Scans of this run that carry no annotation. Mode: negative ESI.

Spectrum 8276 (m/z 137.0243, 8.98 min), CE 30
m/z          height
-------------------------
41.9985      4
65.9986      3
66.0097      15
76.9699      6
78.9590      3
93.0207      5
93.0343      4
94.9805      43
109.0153     2
109.9419     100
110.9463     6
111.9374     92
137.0261     6

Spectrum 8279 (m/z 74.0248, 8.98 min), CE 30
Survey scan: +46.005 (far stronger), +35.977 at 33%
m/z          height
-------------------------
57.9933      25
74.0248      100

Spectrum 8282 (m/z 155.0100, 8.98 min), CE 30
m/z          height
-------------------------
41.9987      100
136.9366     44

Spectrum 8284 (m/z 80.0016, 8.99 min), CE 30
m/z          height
-------------------------
40.0193      21
47.9765      6
50.9282      6
80.0016      100

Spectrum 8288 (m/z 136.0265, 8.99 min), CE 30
m/z          height
-------------------------
66.0097      12
76.9700      2
93.0207      8
94.9805      8
108.0315     4
109.9420     100
136.0266     8

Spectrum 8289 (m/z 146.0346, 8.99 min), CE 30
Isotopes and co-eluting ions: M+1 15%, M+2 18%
m/z          height
-------------------------
61.9884      100
66.0098      16
71.0506      3
74.9644      4
76.9612      3
87.0089      2
92.0128      9
108.9910     5
118.0161     4
119.0239     8
126.9645     3
144.0315     2
146.0350     7

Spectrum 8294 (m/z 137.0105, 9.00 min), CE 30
m/z          height
-------------------------
41.9985      7
65.9985      5
66.0097      15
76.9700      7
84.9961      2
93.0208      9
93.0346      4
94.9806      39
108.0219     3
109.0161     4
109.9421     100
110.9460     4
111.9375     96
137.0107     8

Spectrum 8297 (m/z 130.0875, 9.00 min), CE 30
m/z          height
-------------------------
41.9984      69
61.9886      90
67.0549      65
68.9982      100
96.0550      65
113.8452     76
130.0882     75

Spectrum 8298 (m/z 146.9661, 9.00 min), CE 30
m/z          height
-------------------------
61.9883      100
66.0098      13
68.9960      2
92.0127      6
119.0239     6
146.9643     8

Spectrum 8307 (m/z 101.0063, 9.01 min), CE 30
m/z          height
-------------------------
57.0348      42
59.0139      100
61.9886      60
73.0295      29
76.0071      45

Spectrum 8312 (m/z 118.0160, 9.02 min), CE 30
m/z          height
-------------------------
60.9751      4
76.9700      100
90.0098      2
94.9805      15
101.0064     17
118.0160     7

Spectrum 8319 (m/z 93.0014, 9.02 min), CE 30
m/z          height
-------------------------
65.0145      100
65.9985      23
66.0097      97
73.0118      16
74.9908      51

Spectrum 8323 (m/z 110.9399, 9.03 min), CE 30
m/z          height
-------------------------
41.0146      19
41.9985      79
68.0254      19
110.9399     100

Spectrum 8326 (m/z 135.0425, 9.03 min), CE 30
m/z          height
-------------------------
66.0097      5
93.0206      3
94.9806      5
109.9420     100
135.0439     3

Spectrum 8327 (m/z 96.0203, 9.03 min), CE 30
m/z          height
-------------------------
76.9700      100
77.9695      10
78.9667      3

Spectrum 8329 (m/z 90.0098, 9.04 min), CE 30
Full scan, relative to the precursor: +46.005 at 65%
m/z          height
-------------------------
43.0190      14
50.0035      18
55.9730      10
73.0117      12
74.9908      65
90.0097      100

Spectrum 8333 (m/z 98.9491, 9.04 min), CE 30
m/z          height
-------------------------
41.9986      25
78.9668      6
82.9649      6
98.9490      100

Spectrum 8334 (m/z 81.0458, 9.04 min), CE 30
m/z          height
-------------------------
40.0194      41
42.0055      12
81.0458      100

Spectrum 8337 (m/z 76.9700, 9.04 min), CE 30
m/z          height
-------------------------
76.9700      100

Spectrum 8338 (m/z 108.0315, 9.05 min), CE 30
m/z          height
-------------------------
41.9987      17
65.0146      19
66.0097      100
66.0350      9
83.9628      10
89.0067      15
108.0309     53

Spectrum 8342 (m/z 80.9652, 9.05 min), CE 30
m/z          height
-------------------------
40.0193      23
80.9651      100

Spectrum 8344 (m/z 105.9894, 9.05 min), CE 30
m/z          height
-------------------------
59.9965      100
65.0145      19
76.9701      11
86.9908      15
89.0069      20
105.9896     29

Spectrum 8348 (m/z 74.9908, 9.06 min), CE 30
m/z          height
-------------------------
56.5777      29
61.4053      34
74.9910      100

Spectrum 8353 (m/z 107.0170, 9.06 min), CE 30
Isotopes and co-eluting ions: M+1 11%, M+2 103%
m/z          height
-------------------------
43.0579      6
59.9966      23
65.0147      15
66.0099      23
89.0065      46
107.0171     100

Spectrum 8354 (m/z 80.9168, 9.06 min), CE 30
m/z          height
-------------------------
40.0194      24
80.9168      100

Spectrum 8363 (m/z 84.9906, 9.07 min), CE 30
m/z          height
-------------------------
40.0067      14
41.9985      31
57.9934      11
84.9907      100

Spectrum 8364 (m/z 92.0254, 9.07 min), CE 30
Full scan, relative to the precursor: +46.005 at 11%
m/z          height
-------------------------
50.0038      41
65.0144      64
66.0098      50
74.9909      100
92.0260      75

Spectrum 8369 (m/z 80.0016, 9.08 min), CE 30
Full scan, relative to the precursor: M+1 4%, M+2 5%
m/z          height
-------------------------
40.0193      22
80.0016      100

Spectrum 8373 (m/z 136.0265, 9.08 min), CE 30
m/z          height
-------------------------
66.0097      8
93.0205      5
94.9805      5
108.0317     3
109.9420     100
136.0266     6

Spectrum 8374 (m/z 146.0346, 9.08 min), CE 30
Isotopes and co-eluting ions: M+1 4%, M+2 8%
m/z          height
-------------------------
61.9883      100
66.0098      18
68.9957      4
71.0502      3
74.9644      4
87.0090      5
92.0129      8
105.0467     2
108.9912     5
118.0158     2
119.0240     7
146.0373     8

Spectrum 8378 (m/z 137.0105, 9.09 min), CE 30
m/z          height
-------------------------
41.9985      4
65.9985      4
66.0097      11
76.9700      4
93.0209      5
93.0344      3
94.9807      20
109.0155     3
109.9421     100
110.9464     6
111.9375     91
137.0104     7

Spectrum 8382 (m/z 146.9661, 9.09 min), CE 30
m/z          height
-------------------------
61.9884      100
66.0097      12
76.9615      2
92.0128      7
108.9913     2
119.0236     6
146.9650     6

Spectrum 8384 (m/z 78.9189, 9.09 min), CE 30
m/z          height
-------------------------
43.2735      7
45.6562      7
50.9172      8
54.4734      7
62.0515      7
67.3053      7
78.9188      100

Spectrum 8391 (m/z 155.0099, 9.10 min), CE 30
m/z          height
-------------------------
41.9985      100
84.0090      48
85.0042      35
111.0199     50
112.0150     37
112.0406     34
112.0517     53
136.9378     36
155.0097     39

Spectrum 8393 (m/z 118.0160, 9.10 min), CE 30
m/z          height
-------------------------
60.9750      5
66.0096      2
73.0294      2
76.9699      100
90.0096      2
94.9805      14
101.0063     16
118.0158     8

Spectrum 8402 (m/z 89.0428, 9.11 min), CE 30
m/z          height
-------------------------
43.0189      8
74.0102      2
89.0428      100

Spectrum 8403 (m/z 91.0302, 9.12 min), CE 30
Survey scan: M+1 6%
m/z          height
-------------------------
50.0036      23
74.9908      49
91.0303      100

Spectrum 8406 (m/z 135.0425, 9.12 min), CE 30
m/z          height
-------------------------
66.0098      3
94.9806      4
109.9421     100

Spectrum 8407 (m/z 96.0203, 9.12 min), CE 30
m/z          height
-------------------------
76.9699      100
77.9695      10
78.9666      3

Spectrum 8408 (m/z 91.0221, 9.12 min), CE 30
m/z          height
-------------------------
46.9795      7
50.0036      43
54.0751      6
61.8932      6
65.0146      11
65.0625      8
74.9908      100
91.0223      88

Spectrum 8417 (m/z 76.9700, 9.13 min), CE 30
m/z          height
-------------------------
76.9701      100

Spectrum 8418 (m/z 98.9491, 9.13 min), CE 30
m/z          height
-------------------------
41.9985      24
76.8756      5
98.9489      100

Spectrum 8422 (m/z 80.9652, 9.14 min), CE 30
m/z          height
-------------------------
40.0194      14
80.9652      100

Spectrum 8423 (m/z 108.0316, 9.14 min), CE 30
m/z          height
-------------------------
54.9535      10
65.0145      12
66.0098      100
89.0063      12
108.0318     60

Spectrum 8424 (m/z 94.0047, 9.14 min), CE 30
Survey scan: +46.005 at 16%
m/z          height
-------------------------
76.9700      100

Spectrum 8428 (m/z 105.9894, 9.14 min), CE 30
m/z          height
-------------------------
41.9783      9
41.9986      12
49.0778      7
59.9965      100
65.0146      17
105.9898     26

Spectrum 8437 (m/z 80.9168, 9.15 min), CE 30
m/z          height
-------------------------
40.0193      15
65.8903      4
80.9169      100

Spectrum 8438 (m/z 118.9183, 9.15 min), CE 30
m/z          height
-------------------------
60.9751      5
61.9883      4
66.0096      4
73.0295      3
76.9700      100
93.0206      6
94.9806      15
101.0063     14
117.0014     6
118.9181     6

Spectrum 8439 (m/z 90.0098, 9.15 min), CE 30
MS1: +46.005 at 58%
m/z          height
-------------------------
43.0190      16
50.0037      20
68.0083      7
74.9909      33
90.0098      100

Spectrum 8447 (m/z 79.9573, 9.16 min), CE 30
m/z          height
-------------------------
40.0194      73
65.0793      17
79.9573      100

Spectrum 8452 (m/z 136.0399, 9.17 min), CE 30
m/z          height
-------------------------
66.0097      4
93.0206      3
94.9806      2
109.9420     100

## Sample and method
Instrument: Thermo Orbitrap Exploris 120
Preparation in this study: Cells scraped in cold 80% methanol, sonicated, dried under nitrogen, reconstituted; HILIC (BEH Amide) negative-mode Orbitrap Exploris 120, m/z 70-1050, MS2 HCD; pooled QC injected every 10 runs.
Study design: Untargeted metabolomics of wild-type and CRISPR TIGAR-knockout HT-29 Cl.16E goblet-like colon cells grown in bicarbonate-free DMEM with dialyzed serum. The design compares knockout with wild type, three biological replicates each, to see effects on the pentose phosphate pathway.
Sample: run type: pooled QC; chromatography: HILIC; ACQUITY UPLC BEH Amide (150 x 2.1 mm, 1.7 μm); material: Tumor cells
Dataset: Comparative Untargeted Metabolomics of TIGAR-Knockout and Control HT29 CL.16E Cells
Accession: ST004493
